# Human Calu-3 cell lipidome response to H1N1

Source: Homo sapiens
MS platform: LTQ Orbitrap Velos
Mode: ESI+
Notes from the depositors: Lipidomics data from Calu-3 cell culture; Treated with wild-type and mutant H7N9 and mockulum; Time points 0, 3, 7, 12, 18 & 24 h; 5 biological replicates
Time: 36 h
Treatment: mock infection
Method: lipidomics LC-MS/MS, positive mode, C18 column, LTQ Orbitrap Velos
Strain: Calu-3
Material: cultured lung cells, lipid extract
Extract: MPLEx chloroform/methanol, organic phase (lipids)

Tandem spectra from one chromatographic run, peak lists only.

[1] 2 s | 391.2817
peak_list = [
    (279.099,100),
    (148.927,82),
    (261.025,28),
    (113.040,26),
    (166.941,20),
    (71.099,6)
]

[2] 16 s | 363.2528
peak_list = [
    (247.124,100),
    (99.057,27),
    (148.983,21),
    (345.019,17),
    (265.065,14),
    (346.089,6),
    (303.046,6)
]

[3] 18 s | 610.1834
peak_list = [
    (355.070,100),
    (221.084,28),
    (285.009,26),
    (299.061,20),
    (149.045,17),
    (281.051,13),
    (239.094,12),
    (400.984,11),
    (415.036,9),
    (418.994,7),
    (167.055,4)
]

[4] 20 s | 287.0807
peak_list = [
    (177.013,100),
    (269.197,13),
    (187.094,6),
    (270.204,4)
]

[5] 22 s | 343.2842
peak_list = [
    (231.080,100),
    (325.101,48),
    (118.969,27),
    (240.228,25),
    (243.091,21),
    (326.157,14),
    (101.015,13),
    (298.983,10),
    (282.964,10),
    (142.913,6),
    (299.900,5),
    (284.950,4),
    (297.228,4)
]

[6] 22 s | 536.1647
peak_list = [
    (299.061,100),
    (281.051,73),
    (149.045,61),
    (415.036,49),
    (344.976,19),
    (359.028,15),
    (167.055,13),
    (223.063,12),
    (221.084,11),
    (341.017,10),
    (326.965,5),
    (239.093,5),
    (225.043,4)
]

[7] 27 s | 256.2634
peak_list = [
    (238.206,100),
    (239.205,55),
    (220.191,22),
    (215.040,20),
    (214.113,13),
    (212.998,12),
    (226.279,10),
    (200.136,10),
    (215.868,8),
    (197.086,8),
    (158.158,7),
    (169.072,7),
    (192.948,6),
    (194.102,5),
    (221.150,5),
    (135.174,5),
    (137.092,4)
]

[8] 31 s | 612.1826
peak_list = [
    (357.067,100),
    (355.070,71),
    (356.070,36),
    (221.085,34),
    (285.009,25),
    (287.006,22),
    (149.045,22),
    (301.059,16),
    (223.080,15),
    (281.051,13),
    (417.033,11),
    (299.058,10),
    (402.981,10),
    (239.094,9),
    (222.087,8),
    (420.994,6),
    (151.041,6),
    (240.094,6)
]

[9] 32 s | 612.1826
peak_list = [
    (357.033,100),
    (355.060,51),
    (356.123,41),
    (593.885,12),
    (595.117,12),
    (373.159,9),
    (579.178,7),
    (371.226,6),
    (223.134,4)
]

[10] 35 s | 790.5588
peak_list = [
    (605.606,100),
    (746.365,28),
    (632.222,23),
    (728.033,20),
    (773.493,20),
    (772.365,15),
    (693.100,14),
    (587.912,9),
    (732.393,9),
    (668.401,8),
    (730.077,8),
    (748.699,8),
    (764.007,8),
    (753.777,8),
    (701.148,7),
    (755.374,6),
    (350.391,6),
    (533.538,6)
]

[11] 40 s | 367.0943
peak_list = [
    (308.984,100),
    (340.065,43),
    (349.195,40),
    (175.044,14),
    (307.070,11),
    (117.065,6),
    (350.268,6),
    (323.169,6),
    (233.206,6),
    (251.248,5),
    (291.314,4)
]

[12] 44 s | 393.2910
peak_list = [
    (281.258,100),
    (375.144,74),
    (280.133,65),
    (149.960,58),
    (150.971,48),
    (114.126,40),
    (148.985,39),
    (261.917,35),
    (376.075,33),
    (263.130,25),
    (308.666,20),
    (333.051,19),
    (279.158,15),
    (371.810,13),
    (168.011,12),
    (351.181,12),
    (167.041,11),
    (282.983,10)
]

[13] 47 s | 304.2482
peak_list = [
    (287.052,100),
    (243.946,73),
    (286.085,65),
    (260.033,54),
    (218.985,26),
    (233.094,18),
    (223.087,17),
    (192.026,15),
    (215.107,15),
    (232.182,14),
    (164.945,14),
    (86.104,13),
    (274.919,11),
    (187.045,11),
    (230.798,11),
    (244.973,9),
    (124.121,9),
    (220.964,8)
]

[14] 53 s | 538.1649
peak_list = [
    (521.175,100),
    (505.090,38),
    (283.110,13),
    (281.099,10),
    (520.277,10),
    (493.939,4)
]

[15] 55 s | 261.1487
peak_list = [
    (243.083,100),
    (205.107,53),
    (201.166,41),
    (217.022,40),
    (173.216,37),
    (244.182,32),
    (155.040,16),
    (187.184,15),
    (189.035,15),
    (215.120,14),
    (217.861,13),
    (163.061,11),
    (219.109,11),
    (165.159,9),
    (161.134,9),
    (233.154,9),
    (220.030,8),
    (181.930,8)
]

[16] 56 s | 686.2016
peak_list = [
    (431.098,100),
    (429.065,35),
    (430.104,28),
    (667.871,19),
    (355.072,15),
    (668.917,13),
    (341.103,11),
    (342.945,11),
    (357.058,10),
    (356.134,8),
    (642.029,7),
    (447.237,7),
    (643.050,7),
    (371.163,7),
    (622.943,5),
    (649.918,5),
    (600.916,5)
]

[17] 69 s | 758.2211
peak_list = [
    (280.964,100),
    (503.161,91),
    (429.020,51),
    (355.050,13),
    (741.168,12),
    (415.043,10),
    (697.979,10),
    (740.119,9),
    (714.606,9),
    (713.820,9),
    (341.044,8),
    (221.153,7),
    (673.821,6)
]

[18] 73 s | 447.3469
peak_list = [
    (289.061,100),
    (141.030,67),
    (307.062,42),
    (431.085,24),
    (85.120,13),
    (429.031,11),
    (387.003,8),
    (148.986,7),
    (430.102,4)
]

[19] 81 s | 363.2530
peak_list = [
    (247.038,100),
    (99.132,31),
    (265.141,20),
    (148.998,17),
    (345.028,17),
    (346.203,5)
]

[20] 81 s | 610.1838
peak_list = [
    (355.069,100),
    (285.009,28),
    (221.084,23),
    (299.061,18),
    (149.045,16),
    (281.051,14),
    (239.094,13),
    (400.984,9),
    (415.036,9),
    (418.994,6),
    (167.055,4)
]

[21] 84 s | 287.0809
peak_list = [
    (177.018,100),
    (269.057,12),
    (270.096,9),
    (187.041,4)
]

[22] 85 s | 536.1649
peak_list = [
    (299.061,100),
    (281.050,79),
    (149.045,70),
    (344.976,38),
    (415.036,20),
    (167.055,17),
    (221.084,12),
    (359.028,12),
    (223.063,10),
    (341.018,9),
    (225.042,8),
    (326.965,7),
    (239.094,6)
]

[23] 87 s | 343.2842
peak_list = [
    (231.087,100),
    (243.120,44),
    (324.955,38),
    (119.020,37),
    (240.279,19),
    (299.173,14),
    (325.955,14),
    (101.071,11),
    (245.075,8),
    (295.097,7),
    (299.843,6),
    (258.969,6),
    (282.919,6),
    (280.038,5),
    (227.169,4),
    (213.181,4)
]

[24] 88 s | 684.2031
peak_list = [
    (359.028,100),
    (355.069,60),
    (341.017,54),
    (221.084,35),
    (429.088,34),
    (225.042,30),
    (149.045,29),
    (299.061,17),
    (239.094,16),
    (285.009,15),
    (281.050,11),
    (400.985,10),
    (223.061,6),
    (167.054,5)
]

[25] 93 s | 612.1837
peak_list = [
    (357.067,100),
    (355.069,61),
    (356.070,36),
    (149.045,26),
    (221.084,24),
    (285.011,23),
    (287.006,19),
    (301.059,17),
    (239.096,15),
    (402.982,14),
    (281.052,13),
    (299.062,13),
    (223.080,9),
    (286.012,9),
    (222.084,9),
    (420.992,9),
    (283.045,8),
    (417.033,8)
]

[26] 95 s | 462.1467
peak_list = [
    (446.203,100),
    (444.992,19),
    (402.987,11),
    (418.966,9),
    (364.975,4),
    (403.978,4),
    (377.945,4)
]

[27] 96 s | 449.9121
peak_list = [
    (432.900,100),
    (431.921,64),
    (405.780,43),
    (391.969,15),
    (364.653,15),
    (85.073,13),
    (417.851,12),
    (309.163,10),
    (331.191,10),
    (307.279,9),
    (386.966,9),
    (394.224,8),
    (389.427,8),
    (210.102,7),
    (406.977,7),
    (409.138,7),
    (227.944,7),
    (251.086,7)
]

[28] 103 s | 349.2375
peak_list = [
    (233.123,100),
    (331.060,100),
    (247.107,72),
    (251.025,43),
    (289.080,41),
    (265.132,38),
    (332.181,37),
    (148.992,36),
    (99.133,28),
    (305.089,21),
    (341.233,15),
    (289.933,15),
    (136.164,15),
    (191.025,14),
    (333.258,12),
    (312.951,12),
    (263.946,11),
    (137.164,11)
]

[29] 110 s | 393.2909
peak_list = [
    (281.131,100),
    (280.083,63),
    (375.282,45),
    (149.051,40),
    (149.971,38),
    (151.015,28),
    (113.106,25),
    (376.100,24),
    (262.310,19),
    (333.107,18),
    (349.066,18),
    (263.149,15),
    (308.956,14),
    (279.288,13),
    (335.061,11),
    (168.004,10),
    (283.033,10),
    (330.664,10)
]

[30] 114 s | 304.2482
peak_list = [
    (243.907,100),
    (287.146,91),
    (260.042,62),
    (244.965,48),
    (286.176,45),
    (268.086,29),
    (258.247,23),
    (219.119,19),
    (262.729,16),
    (240.936,15),
    (164.898,14),
    (175.014,14),
    (273.880,14),
    (147.083,11),
    (220.120,11),
    (113.123,11),
    (206.005,11),
    (129.138,10)
]

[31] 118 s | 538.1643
peak_list = [
    (521.166,100),
    (505.111,30),
    (283.015,14),
    (520.063,8),
    (281.014,6),
    (504.510,5),
    (282.073,4)
]

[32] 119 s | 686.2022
peak_list = [
    (431.087,100),
    (429.181,35),
    (430.168,26),
    (357.079,17),
    (355.082,16),
    (668.179,15),
    (341.012,14),
    (669.277,14),
    (343.131,11),
    (623.186,9),
    (642.008,8),
    (655.487,8),
    (601.018,7),
    (677.708,7),
    (650.081,6),
    (371.048,5),
    (602.060,4),
    (356.181,4)
]

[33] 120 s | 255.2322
peak_list = [
    (237.200,100),
    (219.247,21),
    (209.118,11),
    (195.132,7),
    (171.203,6),
    (238.244,6),
    (163.213,5),
    (185.202,5)
]

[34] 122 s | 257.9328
peak_list = [
    (241.179,100),
    (240.140,66),
    (239.139,18),
    (223.086,17),
    (185.156,10),
    (202.080,10),
    (118.073,10),
    (199.173,9),
    (216.867,9),
    (142.143,8),
    (215.022,8),
    (214.076,8),
    (222.096,8),
    (138.162,7),
    (160.082,7),
    (155.055,7),
    (128.056,7),
    (197.115,7)
]

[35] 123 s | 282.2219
peak_list = [
    (265.188,100),
    (264.242,54),
    (247.217,48),
    (149.125,13),
    (246.285,12),
    (241.084,10),
    (252.157,9),
    (240.256,9),
    (212.026,9),
    (254.115,8),
    (223.159,7),
    (156.069,6),
    (190.965,6),
    (226.174,6),
    (236.237,4),
    (136.051,4)
]

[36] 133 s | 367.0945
peak_list = [
    (309.010,100),
    (340.070,41),
    (349.098,40),
    (175.091,10),
    (350.094,10),
    (306.942,10),
    (331.255,8),
    (322.976,8),
    (308.080,7),
    (117.135,7),
    (239.205,6),
    (233.206,6),
    (279.209,5),
    (285.027,5),
    (255.230,4),
    (251.261,4)
]

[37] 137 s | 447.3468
peak_list = [
    (289.134,100),
    (141.126,64),
    (307.158,44),
    (431.131,20),
    (85.030,16),
    (429.009,13),
    (99.061,13),
    (429.966,8),
    (148.985,5),
    (287.899,4)
]

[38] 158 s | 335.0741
peak_list = [
    (260.984,100),
    (172.958,23),
    (243.056,7),
    (317.149,6),
    (216.965,6)
]

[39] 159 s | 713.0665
peak_list = [
    (446.062,100),
    (444.103,90),
    (499.129,68),
    (443.340,60),
    (695.110,58),
    (445.301,57),
    (551.686,52),
    (448.298,46),
    (501.084,37),
    (497.290,35),
    (496.487,32),
    (696.015,32),
    (442.021,29),
    (550.682,28),
    (605.004,25),
    (704.158,24),
    (393.069,23),
    (500.302,22)
]

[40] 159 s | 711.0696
peak_list = [
    (444.028,100),
    (497.058,75),
    (443.247,71),
    (498.959,59),
    (446.111,54),
    (442.075,46),
    (445.312,41),
    (498.229,39),
    (658.091,38),
    (693.367,34),
    (692.290,34),
    (605.091,30),
    (391.158,30),
    (550.099,21),
    (393.083,19),
    (551.188,18),
    (664.488,15),
    (338.060,15)
]

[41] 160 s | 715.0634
peak_list = [
    (445.939,100),
    (499.165,74),
    (448.062,56),
    (641.179,50),
    (444.102,43),
    (504.130,39),
    (447.238,34),
    (696.288,33),
    (449.763,31),
    (502.871,30),
    (500.983,30),
    (697.198,30),
    (394.998,26),
    (500.369,25),
    (393.135,24),
    (391.049,21),
    (692.658,20),
    (609.154,20)
]

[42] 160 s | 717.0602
peak_list = [
    (707.721,100),
    (353.259,74),
    (699.531,54),
    (672.567,52),
    (698.417,30),
    (681.156,29),
    (712.135,27),
    (558.236,26),
    (506.168,25),
    (690.601,23),
    (673.543,21),
    (700.371,19),
    (695.068,19),
    (407.316,18),
    (500.921,18),
    (654.463,17),
    (708.585,16),
    (602.489,16)
]

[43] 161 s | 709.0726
peak_list = [
    (690.451,100),
    (682.833,69),
    (691.514,69),
    (664.497,61),
    (588.466,52),
    (649.443,48),
    (651.534,44),
    (611.170,44),
    (549.963,40),
    (441.104,39),
    (616.373,34),
    (637.845,32),
    (551.182,27),
    (621.319,26),
    (631.353,26),
    (444.210,25),
    (583.103,23),
    (494.409,23)
]

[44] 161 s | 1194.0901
peak_list = [
    (1136.504,100),
    (1145.641,53),
    (1159.481,42),
    (890.496,37),
    (1164.103,20),
    (910.641,19),
    (1138.645,16),
    (1163.328,15),
    (1179.307,9),
    (1148.629,8),
    (809.867,8),
    (1153.566,7),
    (229.760,7),
    (270.232,5),
    (1141.733,4)
]

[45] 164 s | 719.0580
peak_list = [
    (679.114,100),
    (700.374,95),
    (660.584,79),
    (638.398,77),
    (655.512,65),
    (712.769,58),
    (674.699,57),
    (701.546,54),
    (512.024,52),
    (637.615,52),
    (642.606,47),
    (672.106,46),
    (675.379,43),
    (594.261,35),
    (387.266,34),
    (685.810,33),
    (515.332,29),
    (682.584,29)
]

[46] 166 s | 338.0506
peak_list = [
    (320.118,100),
    (273.167,85),
    (321.108,10),
    (263.086,8),
    (175.055,5),
    (289.180,5)
]

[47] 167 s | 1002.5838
peak_list = [
    (213.159,100),
    (312.228,52),
    (230.113,51),
    (471.219,44),
    (185.164,43),
    (400.183,31),
    (584.302,27),
    (711.403,26),
    (212.102,25),
    (399.260,24),
    (482.297,24),
    (683.371,23),
    (602.311,23),
    (418.195,22),
    (383.230,22),
    (317.145,21),
    (489.230,21),
    (729.413,21)
]

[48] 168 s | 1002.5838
peak_list = [
    (913.559,100),
    (800.452,44),
    (895.609,26),
    (782.478,17),
    (984.529,15),
    (814.526,9),
    (877.571,6),
    (729.536,5),
    (966.745,5),
    (885.582,4)
]

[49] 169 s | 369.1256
peak_list = [
    (161.949,100),
    (159.971,30),
    (337.045,26),
    (160.961,25),
    (208.032,21),
    (210.004,6),
    (234.086,6),
    (209.086,4)
]

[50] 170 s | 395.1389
peak_list = [
    (378.102,100),
    (260.130,32),
    (330.234,12),
    (347.103,12),
    (346.092,9),
    (331.123,8),
    (334.143,5)
]

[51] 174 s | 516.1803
peak_list = [
    (498.206,100),
    (509.786,41),
    (442.281,21),
    (510.699,18),
    (499.488,17),
    (355.136,16),
    (356.217,15),
    (440.825,13),
    (362.327,13),
    (301.974,12),
    (500.226,12),
    (465.451,11),
    (470.360,10),
    (307.171,10),
    (391.296,9),
    (497.259,9),
    (427.117,9),
    (160.146,8)
]

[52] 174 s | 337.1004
peak_list = [
    (219.024,100),
    (288.210,62),
    (319.081,33),
    (320.132,29),
    (218.069,21),
    (293.075,16),
    (222.101,13),
    (162.025,8),
    (273.171,7),
    (202.115,6),
    (276.125,5),
    (256.091,4)
]

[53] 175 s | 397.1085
peak_list = [
    (379.124,100),
    (369.115,90),
    (365.141,52),
    (332.061,51),
    (380.065,45),
    (333.203,34),
    (289.176,21),
    (301.176,16),
    (347.170,12),
    (260.081,10),
    (279.168,6),
    (351.183,6),
    (261.145,6),
    (262.082,5),
    (291.122,5),
    (361.286,4)
]

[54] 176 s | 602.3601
peak_list = [
    (268.067,100),
    (585.425,88),
    (584.338,77),
    (465.249,63),
    (569.993,37),
    (487.163,34),
    (558.273,33),
    (527.916,23),
    (408.367,22),
    (469.269,17),
    (598.026,15),
    (164.997,14),
    (513.293,14),
    (477.229,12),
    (555.958,12),
    (413.083,11),
    (566.286,11),
    (152.090,11)
]

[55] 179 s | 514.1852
peak_list = [
    (496.286,100),
    (497.457,33),
    (394.052,33),
    (478.300,22),
    (399.168,22),
    (180.186,16),
    (382.075,14),
    (460.169,12),
    (509.810,10),
    (355.039,10),
    (470.180,8),
    (365.193,8),
    (486.283,7),
    (333.130,7),
    (468.505,7),
    (331.369,6),
    (471.270,6),
    (349.865,6)
]

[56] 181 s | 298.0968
peak_list = [
    (135.960,100),
    (162.975,21),
    (280.157,5),
    (144.994,5)
]

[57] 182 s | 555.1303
peak_list = [
    (180.086,100),
    (126.022,64),
    (162.076,53),
    (413.075,9),
    (251.037,7),
    (144.066,7),
    (114.092,5)
]

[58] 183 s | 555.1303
peak_list = [
    (430.093,100),
    (376.044,48),
    (305.057,28),
    (537.300,15),
    (538.147,12),
    (251.038,10),
    (386.144,5),
    (413.168,5),
    (536.518,4)
]

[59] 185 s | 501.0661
peak_list = [
    (195.041,100),
    (126.022,70),
    (251.036,30),
    (307.034,18),
    (127.015,16),
    (181.026,9),
    (227.067,8),
    (501.069,8),
    (179.046,7),
    (275.008,7),
    (375.060,6),
    (209.057,5),
    (165.031,5)
]

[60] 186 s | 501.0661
peak_list = [
    (375.987,100),
    (194.969,24),
    (306.978,18),
    (375.155,12),
    (226.977,9),
    (250.952,8),
    (483.325,4)
]

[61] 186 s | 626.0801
peak_list = [
    (251.036,100),
    (126.022,44),
    (195.041,20),
    (307.032,17),
    (116.071,8),
    (212.047,8),
    (474.075,7),
    (197.184,7),
    (569.732,7),
    (103.003,6),
    (131.160,6),
    (340.870,6),
    (226.195,6),
    (118.867,5)
]

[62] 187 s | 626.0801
peak_list = [
    (501.094,100),
    (375.980,8),
    (607.481,8),
    (616.560,6),
    (608.612,6),
    (619.743,5),
    (618.484,4)
]

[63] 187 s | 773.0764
peak_list = [
    (148.004,100),
    (273.018,79),
    (398.032,23)
]

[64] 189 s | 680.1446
peak_list = [
    (670.863,100),
    (555.165,57),
    (661.446,47),
    (662.474,40),
    (663.391,32),
    (671.638,32),
    (674.046,32),
    (501.058,23),
    (614.390,18),
    (436.320,11),
    (635.627,11),
    (548.455,10),
    (453.088,7),
    (668.200,7),
    (649.723,6),
    (533.282,6),
    (621.414,6),
    (623.117,6)
]

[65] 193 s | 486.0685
peak_list = [
    (176.066,100),
    (156.985,63),
    (158.019,46),
    (160.034,42),
    (250.064,33),
    (162.050,31),
    (249.061,28),
    (210.050,27),
    (157.988,26),
    (240.027,16),
    (134.019,15),
    (194.022,14),
    (289.000,14),
    (177.069,13),
    (290.004,13),
    (382.953,12),
    (191.040,12),
    (326.927,10)
]

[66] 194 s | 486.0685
peak_list = [
    (404.064,100),
    (403.252,26),
    (321.979,15),
    (404.903,10),
    (375.121,7),
    (442.082,7),
    (467.887,5),
    (349.184,5),
    (355.364,4)
]

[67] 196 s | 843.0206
peak_list = [
    (678.973,100),
    (760.981,46),
    (515.070,15),
    (760.118,8),
    (783.066,5),
    (745.161,4)
]

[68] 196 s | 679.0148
peak_list = [
    (268.998,100),
    (186.995,52),
    (104.992,15)
]

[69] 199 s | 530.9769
peak_list = [
    (448.942,100),
    (486.983,22),
    (366.886,20),
    (432.975,15)
]

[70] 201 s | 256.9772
peak_list = [
    (174.932,100),
    (93.057,77),
    (242.914,69),
    (120.990,18),
    (225.045,16),
    (160.958,15),
    (144.915,12),
    (176.888,8),
    (162.958,7),
    (158.978,7),
    (176.034,6),
    (79.055,5),
    (162.044,5)
]

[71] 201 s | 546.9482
peak_list = [
    (136.940,100),
    (202.969,61),
    (218.943,44),
    (242.961,36),
    (284.972,31),
    (160.901,21),
    (120.966,19),
    (144.927,18),
    (226.987,17),
    (300.946,10),
    (186.995,9),
    (176.875,8),
    (162.899,7),
    (184.977,5),
    (268.999,5)
]

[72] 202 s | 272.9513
peak_list = [
    (94.930,100),
    (191.040,34),
    (136.940,13),
    (108.945,11),
    (190.931,7),
    (213.022,6),
    (96.928,4)
]

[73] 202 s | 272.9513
peak_list = [
    (108.887,100),
    (258.909,40),
    (190.972,28),
    (136.978,23),
    (229.008,22),
    (94.977,11),
    (160.837,10),
    (174.995,6),
    (256.280,6)
]

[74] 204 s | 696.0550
peak_list = [
    (390.987,100),
    (244.918,34),
    (284.068,14),
    (346.997,9),
    (345.989,7),
    (230.962,7),
    (267.041,7),
    (257.019,6),
    (422.959,6),
    (303.007,6),
    (269.019,6),
    (261.944,5),
    (344.975,5),
    (257.967,5),
    (270.027,4),
    (303.955,4),
    (330.073,4),
    (285.981,4)
]
